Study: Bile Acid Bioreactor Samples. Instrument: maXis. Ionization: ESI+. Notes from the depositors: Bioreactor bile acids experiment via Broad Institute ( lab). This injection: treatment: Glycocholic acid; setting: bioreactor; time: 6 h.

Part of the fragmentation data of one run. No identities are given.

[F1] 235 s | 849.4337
S >20%: 341.1823 | M 5-20%: 187.1046 / 211.1431 / 213.1252 / 215.1365 / 229.1528 / 230.1174 / 245.1270 / 316.1992 / 325.1895 / 342.1885 / 415.2127 / 428.2154 / 488.2610 / 624.3478 / 685.3375 / 834.4825 / 849.4242

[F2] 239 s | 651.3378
S >20%: 183.1498 / 212.1038 / 229.1557 / 230.1126 / 244.1302 | M 5-20%: 86.0956 / 116.0686 / 136.0727 / 147.0739 / 195.1105 / 213.1075 / 217.1304 / 227.1034 / 245.1128 / 284.1281 / 326.1663 / 344.1824 / 440.2502

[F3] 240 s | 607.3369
S >20%: 230.1136 / 245.1132 / 365.2135 | M 5-20%: 116.0744 / 136.0741 / 171.1498 / 186.1214 / 199.1411 / 215.1335 / 231.1168 / 297.2158 / 337.2299 / 338.2251 / 376.2155 / 395.1897 / 455.2597 / 574.7814 / 581.3532

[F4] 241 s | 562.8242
S >20%: 171.1494 / 199.1081 / 199.1438 / 227.1028 / 342.1811 / 344.1821 / 455.2645 | M 5-20%: 118.0863 / 229.1183 / 245.1171 / 292.1659 / 326.1699 / 345.1847 / 427.2695 / 456.2677 / 472.2921 / 486.2713 / 555.3290

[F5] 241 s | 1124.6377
S >20%: 781.4600 / 926.4995 / 1124.6345 | M 5-20%: 472.2402 / 583.3245 / 782.4641 / 927.5030 | W <5%: 342.1845 / 344.1808 / 455.2599 / 473.2452 / 584.3281 / 585.3288 / 653.4028 / 654.3974 / 783.4608 / 827.4276 / 928.5033

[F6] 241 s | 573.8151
S >20%: 171.1492 / 199.1064 / 199.1444 / 227.1040 / 230.1125 / 344.1820 / 474.7435 / 475.2471 / 475.7448 | M 5-20%: 172.1508 / 200.1462 / 229.1534 / 245.1179 / 326.1738 / 337.2247 / 345.1847 / 426.2185 / 455.2635

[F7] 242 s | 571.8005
S >20%: 171.1491 / 199.1085 / 199.1445 / 227.1030 / 230.1146 / 344.1812 / 474.7428 / 475.2444 | M 5-20%: 118.0869 / 229.1181 / 245.1113 / 326.1706 / 342.1802 / 345.1826 / 426.2221 / 455.2644 / 472.2437 / 475.7472

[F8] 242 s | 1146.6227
S >20%: 594.3231 / 1146.6234 | M 5-20%: 213.1187 / 261.1239 / 317.1856 / 414.2401 / 440.2408 / 595.3342 / 913.4833 / 943.4506 / 1072.1301 / 1103.8320 / 1124.6436 / 1143.5909

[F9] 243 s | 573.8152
S >20%: 171.1493 / 199.1082 / 199.1438 / 227.1041 / 344.1804 / 474.7435 / 475.2453 | M 5-20%: 118.0856 / 172.1524 / 230.1147 / 245.1146 / 326.1723 / 342.1798 / 345.1861 / 426.2167 / 426.7240 / 455.2619 / 475.7451

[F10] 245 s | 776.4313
S >20%: 245.1127 / 725.4179 | M 5-20%: 215.1388 / 229.1540 / 230.1126 / 244.1273 / 246.1146 / 296.1946 / 355.1620 / 428.2155 / 583.3185 / 584.3252 / 626.3466 / 707.4043 / 726.4175 | W <5%: 496.3195 / 509.2791 / 708.4173

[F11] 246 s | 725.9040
S >20%: 245.1138 | M 5-20%: 101.0720 / 120.0785 / 229.1540 / 230.1148 / 244.1311 / 246.1133 / 344.1862 / 373.1727 / 499.2167 / 545.8137 / 583.3192 / 606.3569 / 624.3654 / 625.3799 / 648.0106 / 716.3735 / 723.3770

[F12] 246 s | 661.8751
S >20%: 245.1127 | M 5-20%: 229.1520 / 230.1144 / 246.1169 / 355.1597 / 397.2438 / 496.3118 / 583.3202 | W <5%: 86.0970 / 197.1282 / 242.1553 / 247.1206 / 298.1750 / 342.1785 / 344.1734 / 455.2622 / 497.3211 / 584.3170

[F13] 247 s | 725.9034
S >20%: 245.1150 / 624.3833 | M 5-20%: 213.1284 / 226.1561 / 229.1532 / 230.1055 / 235.1105 / 244.1265 / 246.1171 / 342.2411 / 373.1684 / 469.2247 / 496.3123 / 508.2803 / 583.3193 / 584.3445 / 606.3619 / 723.3977

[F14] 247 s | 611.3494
S >20%: 245.1119 | M 5-20%: 116.0725 / 199.1062 / 213.1215 / 227.1021 / 230.1152 / 246.1149 / 296.1981 / 395.2676 / 492.3203 / 567.3018 / 583.3246 / 584.3203 | W <5%: 197.1296 / 247.1240 / 344.1902 / 357.1862 / 456.2705

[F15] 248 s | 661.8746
S >20%: 245.1135 | M 5-20%: 230.1129 / 246.1162 / 298.1723 / 342.1796 / 344.1807 / 397.2455 / 455.2654 / 496.3119 / 583.3235 | W <5%: 131.1165 / 148.0589 / 244.1263 / 356.1604 / 373.1621 / 395.2708 / 555.3262 / 584.3295

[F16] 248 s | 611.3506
S >20%: 245.1137 | M 5-20%: 246.1140 / 296.1978 / 395.2695 / 583.3304 | W <5%: 148.0644 / 169.1327 / 195.1139 / 197.1271 / 213.1263 / 229.1535 / 242.1466 / 247.1223 / 355.1653 / 396.2645 / 427.2663 / 455.2656 / 492.3176

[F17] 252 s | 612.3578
S >20%: 171.1491 / 199.1442 / 227.1025 / 245.1143 / 287.1526 / 342.1813 / 344.1810 / 583.3212 | M 5-20%: 197.1276 / 199.1083 / 200.1434 / 228.1060 / 247.1289 / 296.1990 / 298.2120 / 345.1870 / 455.2700 / 584.3226

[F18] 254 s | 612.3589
S >20%: 199.1106 / 199.1440 / 227.1025 / 245.1126 / 298.2083 / 344.1809 / 583.3262 | M 5-20%: 171.1507 / 197.1271 / 200.1481 / 229.1158 / 242.1439 / 247.1287 / 326.1671 / 342.1788 / 345.1826 / 455.2642 / 584.3269

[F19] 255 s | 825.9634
S >20%: 344.1819 / 345.1861 / 725.4208 / 726.4281 | M 5-20%: 227.1044 / 230.1151 / 245.1137 / 247.1240 / 331.1598 / 395.2644 / 496.3041 / 583.3231 / 626.3536 / 627.3584 / 707.4138 / 708.4066 / 727.4304 | W <5%: 296.1938

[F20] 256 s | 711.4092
S >20%: 227.1005 / 344.1817 | M 5-20%: 199.1072 / 229.1196 / 326.1711 / 345.1856 / 397.2468 / 496.3110 / 583.3289 / 584.3353 | W <5%: 228.1032 / 229.1576 / 245.1163 / 341.1812 / 454.2352 / 455.2603 / 472.2341 / 497.3129

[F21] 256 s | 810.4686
S >20%: 360.1928 / 361.1973 | M 5-20%: 188.2073 / 244.1302 / 245.1149 / 277.1597 / 298.1331 / 752.1026 | W <5%: 339.2360 / 354.1486

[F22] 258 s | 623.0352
S >20%: 393.9696 / 475.9926 / 477.9890 / 540.0062 / 558.0150 / 623.0322 | M 5-20%: 289.9409 / 331.9510 / 351.9594 / 353.9531 / 413.9781 / 415.9736 / 455.9880 / 457.9798 / 541.0069 | W <5%: 290.9266 / 333.9489 / 559.0183

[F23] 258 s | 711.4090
S >20%: 227.1031 / 344.1813 / 496.3147 | M 5-20%: 230.1134 / 245.1109 / 345.1865 / 397.2479 / 468.3131 / 473.2375 / 497.3128 / 583.3266 / 584.3258 / 682.3987 | W <5%: 101.0718 / 148.0825 / 199.1107 / 342.1730 / 346.1982

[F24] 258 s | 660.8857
S >20%: 227.1061 / 344.1817 | M 5-20%: 197.1289 / 199.1066 / 229.1527 / 230.1149 / 245.1150 / 247.1307 / 296.1987 / 345.1916 / 367.2676 / 395.2682 / 396.2657 / 425.2563 / 455.2712 / 472.2378 / 492.3268 / 583.3223

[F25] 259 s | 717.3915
S >20%: 245.1134 / 409.2082 / 508.2736 / 583.3237 / 607.3413 | M 5-20%: 169.1344 / 246.1138 / 310.1419 / 381.2085 / 410.2109 / 455.2599 / 480.2829 / 509.2779 / 584.3144 / 608.3504 / 682.3895 | W <5%: 510.2841 / 555.3351

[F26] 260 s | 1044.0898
S >20%: 245.1137 / 246.1166 / 827.4291 | M 5-20%: 373.1692 / 583.3233 / 828.4339 / 829.4276 | W <5%: 283.1828 / 356.1400 / 515.2885 / 584.3307 / 830.4038 / 865.4737 / 866.4829 / 927.5198 / 946.5620 / 1001.6801

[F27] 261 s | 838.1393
S >20%: 245.1141 / 583.3243 | M 5-20%: 101.0690 / 229.1521 / 230.1194 / 246.1164 / 342.1819 / 635.3589 / 636.3354 / 653.3577 / 654.3632 / 827.4122 / 827.4664 / 828.4272 | W <5%: 148.0607 / 244.1303 / 742.0266 / 771.6335

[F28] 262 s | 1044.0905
S >20%: 245.1118 / 827.4363 | M 5-20%: 246.1167 / 373.1689 / 583.3212 / 584.3234 / 828.4447 / 926.5043 | W <5%: 229.1568 / 247.1165 / 356.1430 / 829.4194 / 865.4678

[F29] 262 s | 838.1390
S >20%: 245.1127 | M 5-20%: 246.1155 / 373.1619 / 453.2420 / 455.2669 / 583.3207 / 584.3305 / 635.3442 / 653.3583 | W <5%: 228.1389 / 340.1608 / 540.2880 / 636.3562 / 638.3613 / 654.3557 / 683.3923 / 827.4301 / 829.4277

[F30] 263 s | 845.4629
S >20%: 245.1145 | M 5-20%: 86.0931 / 130.0695 / 130.0961 / 167.1248 / 229.1629 / 230.1169 / 342.1897 / 360.1859 / 426.2234 / 453.2437 / 487.2743 / 581.7779 / 583.3259 / 651.3818 / 653.3683 / 803.3318 / 804.2617
